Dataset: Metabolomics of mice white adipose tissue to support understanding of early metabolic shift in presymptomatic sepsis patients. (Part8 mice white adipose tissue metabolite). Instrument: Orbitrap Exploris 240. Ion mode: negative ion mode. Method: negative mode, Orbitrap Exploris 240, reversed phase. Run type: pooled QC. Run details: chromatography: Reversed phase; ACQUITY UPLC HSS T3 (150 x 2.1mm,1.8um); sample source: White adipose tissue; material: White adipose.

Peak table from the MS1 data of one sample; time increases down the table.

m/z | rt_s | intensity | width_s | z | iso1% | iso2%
92.920 | 77 | 4.4e4 | 3 | - | - | -
174.865 | 77 | 4.2e4 | 5 | - | - | -
162.077 | 77 | 4.0e4 | 3 | - | - | -
219.863 | 78 | 1.6e5 | 7 | - | - | -
145.941 | 78 | 4.6e4 | 36 | - | - | -
208.837 | 78 | 4.4e4 | 4 | - | - | -
206.840 | 78 | 4.2e4 | 5 | - | - | -
129.867 | 78 | 1.5e5 | 7 | - | - | -
239.115 | 78 | 1.1e5 | 3 | - | - | -
179.842 | 78 | 1.1e5 | 7 | - | - | -
189.870 | 78 | 1.0e5 | 8 | - | - | -
203.844 | 78 | 9.7e4 | 6 | - | - | -
177.845 | 78 | 8.8e4 | 7 | - | - | -
213.873 | 78 | 8.7e4 | 7 | - | - | -
174.088 | 78 | 5.7e4 | 3 | - | - | -
275.824 | 78 | 5.0e4 | 4 | - | - | -
171.879 | 78 | 4.8e4 | 7 | - | - | -
333.932 | 78 | 4.6e4 | 4 | - | - | -
145.881 | 78 | 4.5e4 | 8 | - | - | -
191.867 | 78 | 3.1e4 | 7 | - | - | -
187.873 | 79 | 1.7e5 | 7 | - | - | -
123.878 | 79 | 9.0e4 | 7 | - | - | -
238.858 | 79 | 7.9e4 | 7 | - | - | -
143.884 | 79 | 7.3e4 | 7 | - | - | -
228.846 | 79 | 6.8e4 | 5 | - | - | -
240.856 | 79 | 5.3e4 | 7 | - | - | -
230.843 | 79 | 5.1e4 | 4 | - | - | -
223.840 | 79 | 4.6e4 | 20 | - | - | -
283.856 | 79 | 3.5e4 | 6 | - | - | -
213.889 | 79 | 3.3e4 | 5 | - | - | -
157.863 | 79 | 3.3e4 | 6 | - | - | -
244.141 | 79 | 3.2e4 | 3 | - | - | -
265.851 | 80 | 8.2e4 | 5 | - | - | -
277.904 | 80 | 8.0e4 | 3 | - | - | -
308.971 | 80 | 7.7e4 | 3 | - | - | -
239.931 | 80 | 6.7e4 | 4 | - | - | -
247.963 | 80 | 6.4e4 | 3 | - | - | -
296.917 | 80 | 3.6e4 | 3 | - | - | -
283.078 | 80 | 1.9e5 | 5 | - | - | -
380.924 | 80 | 1.8e5 | 3 | - | - | -
347.995 | 80 | 1.7e5 | 3 | - | - | -
382.921 | 80 | 1.7e5 | 3 | 1 | 17 | 35
354.976 | 80 | 1.1e5 | 3 | - | - | -
220.083 | 80 | 1.0e5 | 5 | - | - | -
284.947 | 80 | 1.0e5 | 3 | - | - | -
266.088 | 80 | 9.6e4 | 5 | - | - | -
365.005 | 80 | 8.6e4 | 3 | - | - | -
271.915 | 80 | 7.7e4 | 4 | - | - | -
119.035 | 80 | 5.9e4 | 5 | - | - | -
174.829 | 80 | 5.3e4 | 12 | - | - | -
162.893 | 80 | 4.8e4 | 8 | 1 | 20 | -
216.099 | 80 | 4.0e4 | 3 | - | - | -
159.894 | 80 | 3.8e4 | 7 | - | - | -
343.869 | 80 | 3.4e4 | 3 | - | - | -
160.893 | 80 | 3.3e4 | 5 | - | - | -
110.985 | 81 | 1.3e5 | 4 | - | - | -
283.939 | 81 | 1.3e5 | 5 | - | - | -
307.892 | 81 | 6.4e4 | 3 | - | - | -
406.112 | 81 | 6.4e4 | 3 | - | - | -
254.986 | 81 | 4.4e4 | 4 | - | - | -
369.898 | 81 | 4.0e4 | 3 | - | - | -
149.046 | 81 | 3.3e4 | 5 | - | - | -
170.833 | 82 | 1.9e5 | 13 | - | - | -
213.910 | 82 | 1.3e5 | 3 | - | - | -
168.836 | 82 | 1.2e5 | 13 | - | - | -
172.830 | 82 | 1.1e5 | 13 | - | - | -
110.976 | 82 | 1.1e5 | 3 | - | - | -
152.002 | 82 | 8.9e4 | 3 | - | - | -
253.879 | 82 | 4.2e4 | 3 | - | - | -
251.882 | 82 | 3.8e4 | 3 | - | - | -
225.934 | 82 | 2.1e5 | 3 | - | - | -
235.963 | 82 | 9.7e4 | 3 | - | - | -
238.911 | 82 | 9.4e4 | 3 | - | - | -
227.931 | 82 | 7.9e4 | 3 | - | - | -
264.925 | 82 | 5.7e4 | 3 | - | - | -
155.884 | 82 | 5.1e4 | 4 | - | - | -
177.933 | 82 | 5.1e4 | 3 | - | - | -
113.989 | 82 | 5.0e4 | 5 | - | - | -
335.888 | 82 | 5.0e4 | 3 | - | - | -
157.881 | 82 | 3.4e4 | 3 | - | - | -
116.929 | 83 | 1.6e5 | 11 | - | - | -
191.073 | 83 | 1.5e5 | 3 | - | - | -
339.838 | 83 | 1.3e5 | 7 | 1 | 20 | 40
161.004 | 83 | 1.0e5 | 3 | - | - | -
349.868 | 83 | 8.8e4 | 5 | - | - | -
207.009 | 83 | 7.0e4 | 3 | - | - | -
315.085 | 83 | 6.1e4 | 3 | - | - | -
118.993 | 83 | 5.6e4 | 5 | - | - | -
199.936 | 83 | 3.9e4 | 17 | - | - | -
261.926 | 83 | 3.7e4 | 3 | - | - | -
173.963 | 83 | 3.4e4 | 3 | - | - | -
258.927 | 83 | 3.2e4 | 3 | - | - | -
206.103 | 84 | 2.0e5 | 3 | - | - | -
136.910 | 84 | 1.9e5 | 5 | - | - | -
180.900 | 84 | 1.5e5 | 17 | - | - | -
146.082 | 84 | 1.3e5 | 3 | - | - | -
138.907 | 84 | 7.3e4 | 4 | - | - | -
246.955 | 84 | 5.1e4 | 2 | - | - | -
138.860 | 84 | 4.9e4 | 13 | - | - | -
92.920 | 84 | 4.7e4 | 5 | - | - | -
189.088 | 84 | 4.2e4 | 3 | - | - | -
262.925 | 84 | 3.6e4 | 3 | - | - | -
360.082 | 84 | 3.5e4 | 3 | - | - | -
228.960 | 84 | 3.2e4 | 13 | - | - | -
256.955 | 84 | 9.7e4 | 12 | - | - | -
182.897 | 84 | 5.2e4 | 11 | - | - | -
207.976 | 84 | 4.5e4 | 42 | - | - | -
210.884 | 84 | 3.5e4 | 11 | - | - | -
210.950 | 84 | 3.4e4 | 12 | - | - | -
261.073 | 85 | 5.1e4 | 3 | - | - | -
326.830 | 85 | 4.7e4 | 15 | - | - | -
197.890 | 85 | 4.4e4 | 5 | - | - | -
153.900 | 85 | 4.0e4 | 16 | - | - | -
253.843 | 86 | 1.5e5 | 3 | - | - | -
255.840 | 86 | 1.4e5 | 3 | - | - | -
254.976 | 86 | 1.2e5 | 5 | - | - | -
237.924 | 86 | 1.1e5 | 3 | - | - | -
165.844 | 86 | 8.7e4 | 9 | - | - | -
263.872 | 86 | 8.4e4 | 3 | - | - | -
347.911 | 86 | 5.9e4 | 10 | - | - | -
273.900 | 86 | 5.0e4 | 3 | - | - | -
265.869 | 86 | 4.7e4 | 3 | - | - | -
255.934 | 86 | 4.5e4 | 3 | - | - | -
75.009 | 86 | 4.3e4 | 13 | - | - | -
257.837 | 86 | 4.2e4 | 3 | - | - | -
221.860 | 86 | 4.0e4 | 3 | - | - | -
183.905 | 86 | 3.7e4 | 3 | - | - | -
208.970 | 86 | 3.7e4 | 3 | - | - | -
226.981 | 86 | 3.4e4 | 3 | - | - | -
209.834 | 86 | 2.0e5 | 9 | - | - | -
343.995 | 86 | 8.5e4 | 12 | - | - | -
233.078 | 86 | 4.6e4 | 3 | - | - | -
177.845 | 86 | 4.5e4 | 9 | - | - | -
333.931 | 86 | 3.4e4 | 3 | - | - | -
287.052 | 87 | 5.2e4 | 3 | - | - | -
341.109 | 88 | 5.6e4 | 5 | - | - | -
387.114 | 88 | 5.3e4 | 5 | - | - | -
377.086 | 88 | 3.2e4 | 4 | - | - | -
380.924 | 88 | 1.5e5 | 3 | - | - | -
319.000 | 88 | 1.5e5 | 3 | - | - | -
258.056 | 88 | 1.5e5 | 3 | - | - | -
382.921 | 88 | 1.5e5 | 3 | - | - | -
283.078 | 88 | 1.4e5 | 3 | - | - | -
160.061 | 88 | 1.4e5 | 3 | - | - | -
365.005 | 88 | 1.3e5 | 3 | - | - | -
220.083 | 88 | 1.3e5 | 3 | - | - | -
259.986 | 88 | 1.1e5 | 3 | - | - | -
119.035 | 88 | 8.3e4 | 3 | - | - | -
310.968 | 88 | 7.8e4 | 3 | - | - | -
266.088 | 88 | 7.7e4 | 3 | - | - | -
384.918 | 88 | 4.9e4 | 3 | - | - | -
239.930 | 88 | 4.7e4 | 5 | - | - | -
348.941 | 88 | 4.5e4 | 3 | - | - | -
267.994 | 88 | 4.4e4 | 3 | - | - | -
249.957 | 88 | 4.3e4 | 3 | - | - | -
159.077 | 88 | 4.3e4 | 3 | - | - | -
101.024 | 88 | 3.9e4 | 4 | - | - | -
116.928 | 89 | 1.4e5 | 3 | - | - | -
267.848 | 89 | 4.6e4 | 24 | - | - | -
185.884 | 89 | 3.9e4 | 12 | - | - | -
212.882 | 90 | 3.2e4 | 12 | - | - | -
275.907 | 90 | 1.1e5 | 3 | - | - | -
565.048 | 90 | 9.9e4 | 5 | - | - | -
247.962 | 90 | 4.7e4 | 3 | - | - | -
145.881 | 90 | 4.5e4 | 8 | - | - | -
98.907 | 90 | 3.5e4 | 11 | - | - | -
116.928 | 91 | 1.9e5 | 3 | - | - | -
238.875 | 91 | 1.6e5 | 4 | - | - | -
228.846 | 91 | 1.4e5 | 4 | - | - | -
187.873 | 91 | 1.4e5 | 9 | - | - | -
178.880 | 91 | 9.8e4 | 4 | - | - | -
230.843 | 91 | 9.8e4 | 4 | - | - | -
159.869 | 91 | 9.1e4 | 17 | - | - | -
133.907 | 91 | 7.3e4 | 8 | - | - | -
220.814 | 91 | 7.2e4 | 3 | - | - | -
123.878 | 91 | 7.1e4 | 9 | - | - | -
231.871 | 91 | 6.8e4 | 13 | - | - | -
143.884 | 91 | 6.6e4 | 9 | - | - | -
210.879 | 91 | 6.1e4 | 3 | - | - | -
218.817 | 91 | 5.0e4 | 3 | - | - | -
180.879 | 91 | 4.3e4 | 4 | - | - | -
158.908 | 91 | 4.3e4 | 5 | - | - | -
169.907 | 91 | 4.2e4 | 9 | - | - | -
283.856 | 91 | 4.2e4 | 8 | - | - | -
293.885 | 91 | 4.1e4 | 7 | - | - | -
125.899 | 91 | 3.9e4 | 9 | - | - | -
184.856 | 91 | 3.7e4 | 3 | - | - | -
349.908 | 91 | 3.4e4 | 8 | - | - | -
229.874 | 92 | 2.1e5 | 11 | - | - | -
287.926 | 92 | 2.0e5 | 2 | - | - | -
297.955 | 92 | 1.7e5 | 2 | - | - | -
289.923 | 92 | 1.4e5 | 2 | - | - | -
445.053 | 92 | 1.3e5 | 2 | - | - | -
199.899 | 92 | 1.2e5 | 9 | - | - | -
148.879 | 92 | 1.0e5 | 4 | - | - | -
123.902 | 92 | 1.0e5 | 17 | - | - | -
223.902 | 92 | 9.5e4 | 9 | - | - | -
153.913 | 92 | 9.2e4 | 10 | - | - | -
248.904 | 92 | 8.2e4 | 4 | - | - | -
220.909 | 92 | 6.6e4 | 3 | - | - | -
